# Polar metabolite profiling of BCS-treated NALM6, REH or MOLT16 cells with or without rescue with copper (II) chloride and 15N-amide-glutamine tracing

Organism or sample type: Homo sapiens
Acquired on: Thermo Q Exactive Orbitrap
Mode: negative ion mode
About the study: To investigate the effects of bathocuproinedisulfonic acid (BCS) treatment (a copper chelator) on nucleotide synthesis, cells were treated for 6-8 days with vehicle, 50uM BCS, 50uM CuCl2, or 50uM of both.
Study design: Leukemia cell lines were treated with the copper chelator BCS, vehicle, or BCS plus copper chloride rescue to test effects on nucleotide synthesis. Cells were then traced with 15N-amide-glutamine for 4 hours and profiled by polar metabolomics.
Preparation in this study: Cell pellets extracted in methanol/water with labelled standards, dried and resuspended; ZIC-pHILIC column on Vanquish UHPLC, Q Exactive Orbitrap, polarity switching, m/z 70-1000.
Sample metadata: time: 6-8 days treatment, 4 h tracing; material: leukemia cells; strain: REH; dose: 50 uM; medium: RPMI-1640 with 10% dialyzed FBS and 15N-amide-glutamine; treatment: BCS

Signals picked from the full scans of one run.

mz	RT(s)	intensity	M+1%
164.019	272	3.6e6	-
790.939	274	2.6e8	34
87.885	274	1.2e7	-
106.997	274	4.8e6	-
197.978	274	4.8e6	-
306.967	274	3.7e6	-
822.912	274	3.4e6	-
87.997	274	3.4e6	-
307.004	274	2.7e6	-
394.754	275	3.0e6	-
206.991	275	3.0e6	-
353.975	275	2.7e6	-
138.988	277	4.6e8	-
151.982	277	7.8e6	-
258.089	277	6.5e6	-
214.988	277	5.2e6	-
111.996	277	4.7e6	-
225.998	277	4.3e6	-
175.487	277	3.2e6	-
257.873	278	6.8e6	17
153.994	281	1.1e7	-
259.971	282	3.3e6	-
257.869	284	4.9e6	-
138.004	285	8.5e6	-
277.976	285	7.0e6	-
135.058	285	7.0e6	-
277.944	285	6.6e6	-
138.993	285	3.4e6	-
154.997	285	3.3e6	-
257.956	285	3.1e6	-
307.004	287	3.2e6	-
395.008	287	3.2e6	-
394.761	287	2.9e6	-
110.993	287	7.0e7	-
122.993	287	6.3e7	-
153.994	287	1.3e7	-
87.996	287	3.6e6	-
173.008	287	3.0e6	-
277.990	287	3.0e6	-
235.978	288	4.1e6	-
234.986	288	3.4e6	-
260.969	288	3.2e6	-
257.971	290	2.0e7	-
258.978	290	1.1e7	-
232.994	290	5.1e6	-
258.026	291	2.8e6	-
124.996	293	1.6e7	-
162.003	293	7.5e6	-
164.990	293	5.7e6	-
258.093	294	7.9e6	-
395.174	294	4.1e6	-
230.982	294	1.2e7	-
256.975	294	6.6e6	-
228.997	294	4.4e6	-
123.988	294	4.4e6	-
307.004	294	3.8e6	-
306.968	296	4.4e6	-
258.095	297	5.4e6	-
110.993	298	6.1e7	-
301.012	298	8.1e6	-
87.997	298	4.9e6	-
278.984	298	4.3e6	-
321.985	298	3.4e6	-
154.997	298	2.7e6	-
214.996	300	3.4e6	-
258.091	301	7.3e6	16
258.012	301	3.3e6	-
262.984	301	3.1e6	-
395.170	302	3.1e6	-
138.988	303	5.2e8	-
110.993	303	6.8e7	-
153.994	303	9.9e6	-
112.989	303	4.1e6	-
202.988	303	3.8e6	-
257.956	303	3.5e6	-
352.981	303	3.2e6	-
274.001	303	3.0e6	-
171.016	304	7.5e6	-
321.985	306	5.2e6	-
277.996	306	5.0e6	-
790.939	307	4.7e8	36
87.885	307	2.2e7	-
151.982	307	9.8e6	-
309.985	307	9.1e6	-
87.884	307	7.5e6	-
87.997	307	6.4e6	-
197.482	307	4.7e6	-
307.004	307	3.7e6	-
277.990	307	3.3e6	-
154.997	307	2.9e6	-
394.758	308	4.4e6	-
110.993	309	6.6e7	7
351.979	309	2.8e7	-
242.983	309	2.2e7	-
212.985	309	9.6e6	-
135.988	309	9.3e6	-
106.997	309	5.4e6	-
232.987	309	4.4e6	-
229.017	309	3.6e6	-
258.008	309	3.6e6	-
153.990	309	2.8e6	-
275.980	310	7.0e7	-
122.993	310	6.6e7	-
172.024	310	1.2e7	-
258.000	310	9.6e6	-
164.019	310	3.5e6	-
207.983	310	3.4e6	-
168.047	310	2.7e6	-
258.985	311	4.7e8	-
303.975	311	6.2e7	-
230.991	311	4.1e7	-
232.975	311	3.4e7	-
200.019	311	3.1e7	-
257.993	311	1.8e7	-
203.996	311	1.1e7	-
228.979	311	9.1e6	-
257.872	311	8.1e6	14
134.009	311	5.2e6	-
261.975	311	5.2e6	-
200.014	311	4.1e6	-
234.971	311	4.0e6	-
175.983	311	3.0e6	-
173.008	311	2.9e6	-
260.988	313	3.4e7	-
261.982	313	2.9e7	-
258.004	313	5.4e6	-
258.095	313	5.0e6	-
243.986	313	3.5e6	-
176.985	313	2.7e6	-
94.996	314	5.5e6	-
197.978	314	4.1e6	-
258.012	314	3.2e6	-
394.987	315	1.1e7	-
139.991	316	3.4e7	-
205.988	316	2.8e7	-
217.987	317	1.4e7	-
170.997	317	1.2e7	-
244.974	317	1.0e7	-
257.869	317	5.8e6	-
226.009	317	5.7e6	-
198.003	317	4.9e6	-
184.024	317	3.7e6	-
139.025	317	3.5e6	-
174.985	319	2.5e7	25
227.006	319	2.3e7	-
216.980	319	1.3e7	-
215.996	319	8.4e6	-
307.004	319	3.5e6	-
259.985	320	3.7e8	-
196.980	320	3.8e7	-
231.991	320	3.6e7	-
153.994	320	1.2e7	-
199.984	320	1.2e7	-
175.011	320	8.3e6	-
305.971	320	6.0e6	-
212.019	320	4.4e6	-
106.997	322	6.8e6	-
123.996	322	6.0e6	-
257.876	322	4.2e6	-
154.995	322	3.0e6	-
364.992	322	2.9e6	-
353.975	322	2.8e6	-
215.988	322	2.7e6	-
153.998	323	4.3e8	6
124.000	323	1.1e7	-
394.764	323	3.1e6	-
261.991	325	2.9e6	-
641.945	326	4.0e6	-
169.993	326	1.7e8	-
122.993	326	7.0e7	-
276.988	326	3.9e7	-
352.971	326	1.8e7	-
245.982	326	1.6e7	-
153.994	326	1.3e7	-
139.987	326	4.6e6	-
257.956	326	3.7e6	-
173.008	326	3.6e6	-
394.752	326	3.2e6	-
213.993	327	2.5e7	-
199.011	327	2.4e7	-
257.968	327	2.4e7	-
87.885	327	2.1e7	-
193.009	327	1.3e7	-
151.982	327	1.1e7	-
154.986	327	1.1e7	-
257.964	327	9.6e6	-
304.979	327	9.2e6	26
87.997	327	5.3e6	-
124.988	327	4.4e6	-
201.022	327	4.3e6	-
273.977	329	7.0e7	15
257.870	329	7.4e6	-
197.988	329	1.9e8	-
87.884	329	7.2e6	-
189.993	329	5.6e6	-
185.970	329	5.4e6	-
307.004	329	4.0e6	-
364.992	329	3.1e6	-
231.983	330	2.8e7	-
261.219	330	3.9e6	-
257.982	330	3.5e9	-
229.987	330	3.1e8	-
259.978	330	3.1e8	13
152.990	330	2.2e8	-
140.983	330	2.4e7	-
177.980	330	4.9e6	-
174.003	330	4.8e6	-
206.991	330	4.0e6	-
200.985	330	3.4e6	-
155.978	330	2.7e6	-
394.944	332	1.5e7	-
395.174	332	5.1e6	-
278.984	332	4.9e6	-
306.986	333	6.4e8	13
394.939	333	1.6e7	-
790.939	333	5.9e8	34
350.976	333	1.8e8	-
107.993	333	9.5e6	-
87.997	333	8.1e6	-
98.743	333	5.7e6	-
154.997	333	4.1e6	-
258.008	333	3.4e6	-
207.983	333	2.8e6	-
394.966	335	2.8e9	17
308.982	335	5.6e7	-
260.993	335	3.0e7	23
308.991	335	7.9e6	-
394.756	335	5.1e6	-
277.991	335	3.5e6	-
138.993	335	3.3e6	-
398.956	336	5.3e6	-
306.968	336	4.9e6	-
198.991	336	1.6e7	-
153.994	336	1.2e7	-
188.985	336	3.8e6	-
212.019	336	3.0e6	-
245.972	337	3.2e6	-
110.993	338	6.9e7	-
138.021	338	3.7e7	-
201.993	338	9.1e6	-
138.991	338	6.2e6	-
201.003	338	5.8e6	-
261.975	338	5.2e6	-
121.001	338	3.4e6	-
205.975	338	3.2e6	-
153.990	338	3.1e6	-
233.982	339	2.8e7	-
228.014	339	1.8e7	-
168.985	339	1.3e7	-
204.980	340	8.8e6	-
171.989	340	7.8e6	-
139.025	340	3.1e6	-
197.978	343	3.0e6	-
413.085	343	2.8e6	-
257.873	345	5.7e6	-
258.095	345	4.5e6	-
229.017	345	3.1e6	-
258.089	346	3.1e6	-
167.006	349	4.3e6	-
94.981	349	3.4e6	-
153.994	352	7.5e6	-
87.885	352	5.3e6	-
258.091	352	3.7e6	-
395.174	352	2.9e6	-
321.986	355	3.0e6	-
110.993	355	2.9e7	-
181.993	356	1.1e7	-
130.089	356	6.8e6	-
258.978	356	3.8e6	-
138.004	358	8.2e6	-
153.994	359	4.6e6	-
277.944	359	3.8e6	-
272.003	361	3.3e6	-
625.950	364	3.5e6	-
87.885	367	4.6e6	-
89.025	368	6.3e6	-
112.990	368	3.1e6	-
335.017	371	3.1e6	-
182.011	372	2.7e6	-
143.000	375	6.2e6	-
191.021	377	5.9e6	-
111.011	377	5.6e6	7
391.034	378	4.6e6	-
129.021	380	2.0e7	-
99.009	380	6.9e6	-
112.990	380	5.2e6	-
190.037	380	3.4e6	-
147.032	380	3.1e6	-
233.031	381	5.7e6	9
143.000	383	6.9e6	9
269.040	384	3.3e6	-
792.937	384	2.6e7	29
758.967	384	1.0e7	27
87.885	384	5.1e6	-
586.993	384	3.6e6	-
89.025	393	4.7e6	-
129.021	396	7.3e6	-
122.993	397	5.9e6	-
106.042	399	3.8e6	-
275.014	410	2.0e7	13
758.966	410	6.0e6	36
306.986	419	2.1e7	12
362.994	419	1.9e7	17
275.014	419	1.9e7	12
163.026	431	3.4e6	-
355.053	431	2.7e6	12
306.986	433	1.5e7	10
173.010	434	3.0e7	6
153.998	434	2.7e7	7
172.027	434	9.3e6	-
128.037	434	4.9e6	5
111.011	434	3.9e6	5
114.058	434	3.6e6	6
165.068	434	2.9e6	7
364.991	435	8.0e7	16
249.062	436	5.5e6	10
159.012	436	3.1e6	-
274.001	439	6.2e6	13
106.042	439	3.8e6	-
75.009	440	1.8e7	2
101.025	440	6.3e6	3
99.009	440	3.4e6	-
119.037	440	3.2e6	-
89.025	440	2.9e6	-
115.005	442	2.3e7	5
147.032	442	3.3e6	5
161.011	442	3.2e6	-
391.034	443	1.6e7	13
306.986	443	7.1e6	-
390.038	443	3.8e6	-
383.048	444	8.2e6	14
99.009	444	2.8e6	-
191.021	449	4.7e7	7
129.021	449	2.8e7	-
364.992	450	3.1e6	-
105.021	450	1.3e7	-
94.981	450	3.4e6	-
305.033	454	6.1e6	9
219.033	455	1.2e7	6
218.036	455	3.1e6	-
261.062	456	1.5e7	11
171.031	456	4.0e6	-
394.966	459	7.8e7	17
257.982	459	2.3e7	13
306.986	459	1.2e7	11
138.988	459	3.1e6	5
213.983	465	3.6e6	-
105.021	468	9.2e6	3
94.981	468	4.4e6	-
394.965	474	1.0e8	17
306.986	474	1.6e7	13
153.998	474	1.1e7	6
261.062	474	8.6e6	11
790.939	474	3.7e6	33
171.031	474	2.7e6	6
257.982	476	1.9e7	14
138.988	476	3.5e6	5
191.021	477	1.2e7	7
147.032	477	4.2e6	8
130.016	479	2.4e7	4
190.037	479	2.2e7	7
129.021	479	8.4e6	-
88.004	479	7.3e6	3
94.981	479	6.1e6	-
105.021	479	4.9e6	3
135.032	479	3.3e6	-
88.004	483	8.4e6	-
363.039	483	5.4e6	12
335.044	490	1.7e8	11
307.048	490	6.5e7	10
334.047	490	4.1e7	-
337.059	490	2.6e7	10
197.988	490	2.3e7	7
153.998	490	1.7e7	5
306.052	490	1.6e7	-
201.053	490	1.3e7	7
365.993	490	1.2e7	15
306.986	490	1.0e7	13
309.064	490	7.5e6	7
363.038	490	6.7e6	11
336.062	490	6.5e6	-
291.054	490	4.8e6	8
277.038	490	3.6e6	9
263.059	490	3.5e6	7
369.014	490	3.2e6	14
394.966	492	6.6e7	16
257.982	492	1.0e7	12
396.961	496	4.4e6	14
135.032	498	4.0e8	0
279.053	498	2.6e8	9
307.048	498	2.6e8	10
163.026	498	2.4e8	6
335.043	498	1.2e8	11
165.042	498	9.7e7	6
278.057	498	6.6e7	-
306.052	498	6.3e7	-
197.988	498	5.8e7	8
394.966	498	5.7e7	16
309.064	498	5.6e7	10
337.059	498	4.1e7	10
